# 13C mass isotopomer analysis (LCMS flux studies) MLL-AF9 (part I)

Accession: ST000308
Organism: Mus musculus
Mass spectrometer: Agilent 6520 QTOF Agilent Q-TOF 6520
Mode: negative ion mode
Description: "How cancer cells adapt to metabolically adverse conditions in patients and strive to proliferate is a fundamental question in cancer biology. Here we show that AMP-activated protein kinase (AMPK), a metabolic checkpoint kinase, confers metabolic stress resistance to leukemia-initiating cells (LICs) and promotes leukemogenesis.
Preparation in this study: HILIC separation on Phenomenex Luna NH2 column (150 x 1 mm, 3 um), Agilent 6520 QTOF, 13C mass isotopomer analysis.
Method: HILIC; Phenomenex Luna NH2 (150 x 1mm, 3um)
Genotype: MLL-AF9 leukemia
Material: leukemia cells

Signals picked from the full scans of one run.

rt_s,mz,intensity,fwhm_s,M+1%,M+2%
258,855.504,1.9e3,37,-,-
258,843.624,1.6e3,18,-,-
258,419.085,1.4e3,49,-,-
258,808.552,1.4e3,18,-,-
258,879.557,1.3e3,41,-,-
259,621.286,3.5e3,42,52,52
259,360.120,2.0e3,68,-,-
259,720.216,1.7e3,57,54,-
259,692.651,1.5e3,69,-,-
259,805.489,1.5e3,59,-,-
259,742.534,1.5e3,47,-,-
260,286.099,3.5e3,65,-,-
260,546.448,2.1e3,42,43,-
260,657.563,1.6e3,21,-,-
260,371.198,1.3e3,32,-,-
261,335.221,1.9e3,14,-,-
261,211.083,1.9e3,10,-,-
261,794.309,1.6e3,72,62,34
261,847.648,1.4e3,39,-,-
262,345.096,4.2e3,13,-,-
262,719.216,2.7e3,63,-,-
262,727.994,1.8e3,6,-,-
262,539.322,1.6e3,49,-,-
262,694.666,1.4e3,72,-,-
263,119.035,5.4e3,7,-,-
263,223.028,1.9e3,47,-,-
263,553.192,1.7e3,69,45,-
263,284.267,1.5e3,40,-,-
263,674.507,1.4e3,21,-,-
263,166.030,1.3e3,12,-,-
264,790.519,6.1e3,81,51,-
264,842.621,2.7e3,9,-,-
264,903.559,2.3e3,42,-,-
264,702.553,2.2e3,52,-,-
264,647.466,1.7e3,25,-,-
264,287.098,1.6e3,56,-,-
264,568.492,1.6e3,55,-,-
264,213.150,1.6e3,23,-,-
264,706.628,1.4e3,15,59,-
264,141.015,1.4e3,9,-,-
265,545.452,1.8e3,53,-,-
265,793.523,1.6e3,70,-,-
266,336.092,1.2e3,11,-,-
267,660.200,2.7e3,54,-,-
267,831.504,1.6e3,52,-,-
268,408.157,2.0e3,66,-,-
268,171.058,1.5e3,31,-,-
268,347.096,1.3e3,8,-,-
268,445.133,1.3e3,11,-,-
268,717.440,1.3e3,5,-,-
269,843.536,1.3e3,17,-,-
270,792.523,3.1e3,76,-,-
270,543.101,1.9e3,40,-,-
270,481.169,1.4e3,17,-,-
271,544.449,4.6e3,65,-,-
271,867.543,3.1e3,62,63,36
271,818.616,2.7e3,22,-,-
271,527.144,2.5e3,55,-,-
271,853.276,1.9e3,52,-,-
271,731.529,1.7e3,40,70,-
271,673.487,1.3e3,33,-,-
272,74.007,2.5e3,28,-,-
272,907.537,2.4e3,37,53,-
272,272.102,2.0e3,43,-,-
272,159.102,1.8e3,38,-,-
272,539.141,1.8e3,31,-,-
272,679.543,1.4e3,60,-,-
272,821.551,1.3e3,8,-,-
273,311.148,1.9e3,15,-,-
274,881.520,6.1e3,42,57,-
274,467.155,4.2e3,12,-,-
274,842.572,2.0e3,7,-,-
274,291.100,1.6e3,31,-,-
274,637.211,1.6e3,10,53,-
275,741.522,1.6e3,17,-,-
275,434.171,1.3e3,13,-,-
276,844.614,1.5e3,10,-,-
276,706.635,1.2e3,8,-,-
277,661.197,1.3e3,24,-,-
277,820.604,1.3e3,11,-,-
278,277.154,2.6e3,32,-,-
278,717.433,1.7e3,8,-,-
278,201.112,1.4e3,32,-,-
279,211.092,3.0e3,29,-,-
279,493.335,1.3e3,9,-,-
280,685.591,1.7e3,31,-,-
280,293.175,1.4e3,36,-,-
281,171.061,1.2e3,13,-,-
282,491.340,5.9e3,38,41,-
282,147.044,4.1e3,25,-,-
282,479.366,1.7e3,13,-,-
282,787.519,1.5e3,55,-,-
282,644.526,1.5e3,11,-,-
283,688.557,1.3e3,19,-,-
284,171.100,2.1e3,31,-,-
286,345.096,3.2e3,13,-,-
287,814.548,1.9e3,36,-,-
288,467.159,2.9e3,9,-,-
288,129.091,2.2e3,47,-,-
288,227.199,1.3e3,40,-,-
289,644.521,1.8e3,37,-,-
290,786.512,2.6e3,58,-,-
290,825.564,1.6e3,42,-,-
290,864.579,1.3e3,8,67,-
290,657.563,1.3e3,10,-,-
291,145.086,3.8e3,32,-,-
292,477.370,4.4e3,17,-,-
292,501.415,2.8e3,45,-,-
294,204.085,1.7e3,14,-,-
295,546.128,2.4e3,27,-,-
296,351.217,1.7e3,30,-,-
296,778.546,1.4e3,9,-,-
297,818.536,4.3e3,49,-,-
298,467.166,2.1e3,5,-,-
299,915.478,1.6e3,26,48,62
300,345.103,2.2e3,16,-,-
300,623.318,1.4e3,32,-,-
301,798.534,3.3e3,42,-,-
301,61.989,2.6e3,24,-,-
301,755.544,1.6e3,93,-,-
301,757.548,1.4e3,27,-,-
301,779.545,1.3e3,6,-,-
303,595.288,4.8e3,42,-,-
303,753.550,3.5e3,93,-,-
303,764.545,2.7e3,14,-,-
303,823.575,2.6e3,108,-,-
303,602.326,1.7e3,38,-,-
303,649.304,1.6e3,10,-,-
303,657.277,1.3e3,37,-,-
305,182.012,4.3e3,39,-,-
305,722.505,4.3e3,52,61,-
305,468.151,2.8e3,21,-,-
306,583.324,2.5e3,44,-,-
306,754.544,2.0e3,43,-,-
306,289.058,1.7e3,8,-,-
306,725.512,1.4e3,44,-,-
307,797.528,6.0e3,61,-,-
307,571.468,2.5e3,53,-,-
307,263.139,1.9e3,43,-,-
308,647.488,2.4e3,22,-,-
308,662.226,1.6e3,23,-,-
308,847.646,1.3e3,11,-,-
309,724.508,2.0e3,52,-,-
310,321.081,2.2e3,48,-,-
310,649.298,1.8e3,52,-,-
310,865.566,1.4e3,17,-,-
310,569.270,1.3e3,6,-,-
311,572.292,3.8e3,48,37,-
311,886.550,3.3e3,27,-,-
311,862.550,2.3e3,47,-,-
312,809.516,3.5e3,44,45,34
312,623.489,2.1e3,43,39,-
312,779.543,1.5e3,57,-,-
312,388.823,1.3e3,68,-,-
313,179.055,5.2e3,56,-,-
313,585.338,5.0e3,39,-,-
313,864.575,2.5e3,51,-,-
313,596.289,1.7e3,40,-,-
313,445.132,1.6e3,46,-,-
314,818.619,2.1e3,12,-,-
314,282.083,1.6e3,35,-,-
314,457.171,1.3e3,23,-,-
314,700.546,1.3e3,4,-,-
315,217.029,3.5e3,23,-,-
315,621.484,3.3e3,53,-,-
315,406.165,2.9e3,20,-,-
315,170.077,2.1e3,22,-,-
315,214.065,2.0e3,26,-,-
315,557.309,1.9e3,57,-,-
315,781.505,1.5e3,37,-,-
315,792.542,1.4e3,8,-,-
315,573.299,1.2e3,9,-,-
316,836.532,2.9e3,39,45,-
316,204.984,1.8e3,32,-,-
316,827.558,1.8e3,28,-,-
317,570.466,4.8e3,55,-,-
317,778.541,2.9e3,60,-,-
317,850.599,1.7e3,50,-,-
317,828.555,1.7e3,54,-,-
318,622.481,3.1e3,54,-,-
318,866.558,2.3e3,76,-,-
318,981.020,1.4e3,320,-,-
318,758.557,1.4e3,34,-,-
319,800.548,2.9e3,68,-,-
319,266.054,2.4e3,28,-,-
319,572.466,2.3e3,58,-,-
319,847.638,1.5e3,30,-,-
319,619.437,1.4e3,58,-,-
319,395.093,1.4e3,49,-,-
320,547.467,2.0e3,51,-,-
320,825.571,1.6e3,30,-,-
320,126.019,1.5e3,22,-,-
320,746.560,1.2e3,9,-,-
321,479.369,2.6e3,55,-,-
321,98.006,2.2e3,26,-,-
321,754.555,2.1e3,44,-,-
321,571.471,1.7e3,15,-,-
321,796.540,1.7e3,26,-,-
321,700.555,1.2e3,14,-,-
322,841.544,3.9e3,44,-,-
